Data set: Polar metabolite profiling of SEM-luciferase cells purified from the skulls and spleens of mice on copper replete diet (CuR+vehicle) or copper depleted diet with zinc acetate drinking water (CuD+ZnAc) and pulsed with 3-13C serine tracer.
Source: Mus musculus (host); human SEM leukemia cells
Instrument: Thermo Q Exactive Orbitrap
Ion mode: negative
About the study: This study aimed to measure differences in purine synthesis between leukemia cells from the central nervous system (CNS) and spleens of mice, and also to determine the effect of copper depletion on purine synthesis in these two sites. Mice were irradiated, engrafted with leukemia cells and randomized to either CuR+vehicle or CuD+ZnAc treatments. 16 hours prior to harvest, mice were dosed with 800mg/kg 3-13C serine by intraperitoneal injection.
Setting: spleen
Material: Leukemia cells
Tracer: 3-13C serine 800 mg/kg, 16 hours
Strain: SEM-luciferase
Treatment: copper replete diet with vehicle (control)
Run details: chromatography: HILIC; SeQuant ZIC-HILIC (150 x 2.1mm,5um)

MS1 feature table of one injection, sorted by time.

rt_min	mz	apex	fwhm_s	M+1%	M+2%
6.58	425.059	4.5e5	16	-	-
6.58	334.999	3.9e5	18	-	-
6.58	870.592	3.3e5	55	-	-
6.58	227.006	2.9e5	7	-	-
6.58	183.000	2.7e5	20	-	-
6.58	248.080	2.6e5	8	-	-
6.60	275.004	1.9e5	10	-	-
6.60	167.994	1.8e5	9	-	-
6.61	136.041	8.1e5	86	-	-
6.61	382.064	7.3e5	29	-	-
6.61	172.958	7.0e5	13	-	-
6.61	331.049	7.0e5	20	-	-
6.61	162.041	6.7e5	43	-	-
6.61	215.057	2.1e5	7	-	-
6.63	111.020	2.5e6	14	-	-
6.63	297.884	1.3e6	57	-	-
6.63	408.061	5.8e5	17	-	-
6.63	325.999	5.3e5	18	-	-
6.63	145.051	4.1e5	16	-	-
6.63	229.997	3.4e5	14	-	-
6.65	293.177	1.6e6	69	25	-
6.65	336.328	1.4e6	56	-	-
6.65	152.981	7.0e5	34	-	-
6.65	405.086	7.0e5	38	-	-
6.65	390.050	5.4e5	22	-	-
6.65	331.068	5.2e5	24	-	-
6.65	243.063	4.4e5	21	-	-
6.65	197.997	4.1e5	13	-	-
6.65	247.995	3.0e5	14	-	-
6.65	251.998	2.5e5	13	-	-
6.65	165.997	2.1e5	8	-	-
6.65	102.028	2.1e5	15	-	-
6.67	165.020	4.7e5	70	-	-
6.67	251.078	3.0e5	39	-	-
6.67	123.015	2.4e5	14	-	-
6.67	397.081	2.2e5	9	-	-
6.67	377.074	2.1e5	5	-	-
6.67	187.062	1.9e5	23	-	-
6.69	295.886	1.8e6	56	-	-
6.69	191.040	7.8e5	39	-	-
6.69	151.997	6.4e5	24	-	-
6.69	391.090	3.8e5	36	-	-
6.69	297.244	3.4e5	37	-	-
6.69	217.017	2.6e5	9	-	-
6.69	219.969	2.5e5	14	-	-
6.69	318.053	1.8e5	14	-	-
6.71	242.177	1.2e6	70	-	-
6.71	379.070	9.5e5	16	-	-
6.71	427.055	6.9e5	7	-	-
6.71	173.094	6.4e5	16	-	-
6.71	245.115	5.4e5	16	-	-
6.71	86.025	4.1e5	68	-	-
6.71	821.578	3.6e5	62	-	-
6.71	410.048	2.9e5	9	-	-
6.71	584.978	2.7e5	17	-	-
6.73	359.050	2.2e6	12	14	-
6.73	361.079	7.9e5	26	-	-
6.73	253.094	5.9e5	17	-	-
6.73	562.996	5.5e5	14	-	-
6.73	299.881	4.1e5	44	-	-
6.73	194.992	4.1e5	41	-	-
6.73	455.082	3.9e5	23	-	-
6.73	847.596	3.8e5	43	-	-
6.73	323.044	2.4e5	8	-	-
6.75	164.039	1.2e6	17	-	-
6.75	134.048	9.8e5	59	-	-
6.75	173.082	6.8e5	26	-	-
6.75	136.994	3.7e5	41	-	-
6.75	389.074	3.3e5	17	-	-
6.75	432.084	3.3e5	9	-	-
6.75	304.040	2.8e5	10	-	-
6.75	98.490	2.5e5	13	-	-
6.75	209.990	2.2e5	17	-	-
6.77	100.986	8.5e5	56	-	-
6.77	377.060	5.0e5	14	-	-
6.77	201.052	4.4e5	23	-	-
6.77	363.095	4.3e5	56	-	-
6.77	263.042	4.0e5	22	-	-
6.77	80.012	3.7e5	36	-	-
6.77	160.062	3.0e5	13	-	-
6.79	351.075	1.2e6	10	-	-
6.79	395.065	8.4e5	13	-	-
6.79	255.367	6.5e5	9	-	-
6.79	168.019	5.3e5	21	-	-
6.81	362.043	2.2e6	17	-	-
6.81	433.081	9.6e5	14	-	-
6.81	272.023	8.1e5	21	-	-
6.81	350.079	3.7e5	6	-	-
6.81	241.218	2.7e5	25	-	-
6.83	382.552	1.3e6	18	-	-
6.83	137.941	7.1e5	64	-	-
6.83	227.202	5.6e5	63	-	-
6.83	495.081	3.4e5	38	-	-
6.83	101.036	3.3e5	38	-	-
6.83	139.994	2.4e5	36	-	-
6.84	808.124	4.2e6	18	38	17
6.84	367.070	3.1e6	17	14	-
6.84	135.945	1.6e6	68	-	-
6.84	331.055	1.0e6	16	-	-
6.84	485.020	6.7e5	17	-	-
6.84	248.701	6.7e5	17	-	-
6.84	321.064	4.2e5	31	-	-
6.84	118.015	3.0e5	62	-	-
6.84	137.105	2.5e5	7	-	-
6.84	229.997	2.3e5	8	-	-
6.84	308.991	2.1e5	7	-	-
6.86	254.698	4.3e6	15	40	-
6.86	336.063	2.5e6	20	-	-
6.86	365.054	2.0e6	38	-	-
6.86	338.063	1.0e6	24	-	-
6.86	366.074	9.2e5	14	-	-
6.86	323.080	8.6e5	17	-	-
6.86	291.054	8.3e5	38	-	-
6.86	315.024	5.9e5	21	-	-
6.86	369.086	5.5e5	18	-	-
6.86	383.065	4.9e5	30	-	-
6.86	198.986	4.7e5	51	-	-
6.86	352.550	4.7e5	8	-	-
6.86	364.055	4.6e5	43	-	-
6.86	449.076	4.2e5	36	-	-
6.86	830.104	3.8e5	16	-	-
6.86	171.140	3.6e5	30	-	-
6.86	202.073	3.0e5	6	-	-
6.88	404.059	4.0e6	18	37	-
6.88	349.015	1.4e6	16	15	-
6.88	135.024	1.1e6	6	-	-
6.88	491.095	9.9e5	13	-	-
6.88	163.019	7.3e5	14	-	-
6.88	197.996	5.9e5	10	-	-
6.88	140.036	2.1e5	14	-	-
6.90	339.075	3.1e6	36	15	-
6.90	258.024	1.3e6	16	-	-
6.90	184.961	1.2e6	20	-	-
6.90	413.073	9.9e5	14	-	-
6.90	338.079	9.4e5	20	-	-
6.90	244.028	8.8e5	28	-	-
6.90	305.025	7.9e5	16	-	-
6.90	95.980	6.5e5	44	-	-
6.90	431.059	6.2e5	15	-	-
6.90	226.182	4.8e5	58	-	-
6.90	157.087	3.7e5	30	-	-
6.90	342.981	3.5e5	14	-	-
6.90	567.050	3.3e5	7	-	-
6.90	638.999	3.1e5	9	-	-
6.90	712.967	3.1e5	10	-	-
6.92	327.058	3.6e6	35	-	-
6.92	308.068	2.6e6	36	-	-
6.92	263.059	2.0e6	23	-	-
6.92	563.044	1.9e6	15	31	-
6.92	267.026	1.2e6	18	-	-
6.92	154.963	1.2e6	21	-	-
6.92	349.040	8.8e5	20	-	-
6.92	76.970	8.6e5	41	-	-
6.92	341.020	7.7e5	20	-	-
6.92	74.007	6.2e5	15	-	-
6.92	170.010	5.9e5	95	-	-
6.92	344.036	4.7e5	18	-	-
6.92	125.900	4.2e5	35	-	-
6.92	377.035	3.8e5	28	-	-
6.92	226.001	3.7e5	15	-	-
6.92	373.064	3.4e5	10	-	-
6.92	78.959	3.3e5	30	-	-
6.92	84.009	3.2e5	48	-	-
6.92	563.950	3.2e5	8	-	-
6.92	656.974	2.9e5	8	-	-
6.92	233.048	2.2e5	12	-	-
6.92	316.037	1.9e5	5	-	-
6.94	381.050	3.2e6	33	9	-
6.94	338.974	2.0e6	21	15	-
6.94	189.022	1.5e6	7	-	-
6.94	185.969	1.5e6	22	-	-
6.94	229.959	1.4e6	26	-	-
6.94	281.058	1.0e6	17	-	-
6.94	380.053	8.9e5	15	-	-
6.94	221.082	7.6e5	66	-	-
6.94	641.019	7.4e5	14	-	-
6.94	277.038	7.3e5	25	-	-
6.94	437.072	6.9e5	20	-	-
6.94	403.063	6.0e5	17	-	-
6.94	167.045	5.9e5	20	-	-
6.94	108.992	5.6e5	37	-	-
6.94	151.994	5.3e5	17	-	-
6.94	481.024	4.9e5	17	-	-
6.94	399.101	4.8e5	24	-	-
6.94	536.047	4.5e5	14	-	-
6.94	313.024	4.5e5	15	-	-
6.94	126.968	3.8e5	16	-	-
6.94	243.031	3.1e5	13	-	-
6.96	365.994	2.3e6	23	-	-
6.96	138.968	1.4e6	20	-	-
6.96	163.018	7.7e5	13	-	-
6.96	352.058	7.2e5	32	-	-
6.96	634.992	6.5e5	14	-	-
6.96	369.014	6.3e5	23	-	-
6.96	585.025	4.4e5	14	-	-
6.96	337.332	3.8e5	43	-	-
6.96	331.029	3.7e5	15	-	-
6.96	297.244	3.6e5	13	-	-
6.96	281.249	3.6e5	53	-	-
6.96	135.987	3.2e5	59	-	-
